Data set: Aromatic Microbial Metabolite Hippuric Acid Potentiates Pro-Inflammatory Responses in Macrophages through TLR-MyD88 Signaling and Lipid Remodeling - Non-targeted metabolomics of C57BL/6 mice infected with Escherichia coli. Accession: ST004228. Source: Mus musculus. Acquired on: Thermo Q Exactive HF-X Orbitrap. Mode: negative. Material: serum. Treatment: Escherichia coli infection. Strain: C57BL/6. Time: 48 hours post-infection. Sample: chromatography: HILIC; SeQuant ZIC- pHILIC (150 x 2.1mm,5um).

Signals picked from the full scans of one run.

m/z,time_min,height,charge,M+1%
130.0853,6.04,1.1e6,-,-
142.9171,6.06,4.2e6,-,-
128.0353,6.06,3.6e6,-,-
87.0451,6.06,1.6e6,-,-
134.0821,6.06,3.8e5,-,-
130.0836,6.06,3.4e5,-,-
197.9958,6.06,2.5e5,-,-
202.1085,6.06,2.5e5,-,-
204.0877,6.06,2.0e5,-,-
169.0982,6.08,1.3e6,1,9
221.0667,6.08,3.8e5,-,-
264.1089,6.08,3.1e5,-,-
195.9978,6.08,2.5e5,-,-
130.0750,6.08,2.1e5,-,-
213.0153,6.10,2.1e5,-,-
287.1362,6.12,7.7e5,1,13
136.1010,6.12,2.1e5,-,-
237.1246,6.13,2.7e6,-,-
121.0294,6.13,2.2e6,-,-
167.8514,6.13,2.4e5,-,-
101.0607,6.15,1.8e6,-,-
191.0197,6.17,1.1e6,-,-
121.0505,6.17,5.8e5,-,-
174.9566,6.17,2.7e5,-,-
190.0721,6.17,2.0e5,-,-
164.0717,6.19,1.4e6,-,-
102.0560,6.19,1.1e6,1,6
206.0459,6.19,4.6e5,-,-
157.0254,6.19,2.0e5,-,-
203.0674,6.21,2.6e5,-,-
91.0221,6.23,2.6e6,-,-
76.9700,6.23,8.3e5,-,-
272.9440,6.25,2.1e6,1,7
270.9461,6.25,2.0e6,-,-
75.0088,6.25,1.9e6,-,-
100.9856,6.25,2.8e5,-,-
174.9566,6.27,2.8e5,-,-
129.0194,6.28,1.5e6,-,-
121.0294,6.32,1.9e6,-,-
105.0193,6.32,9.1e5,-,-
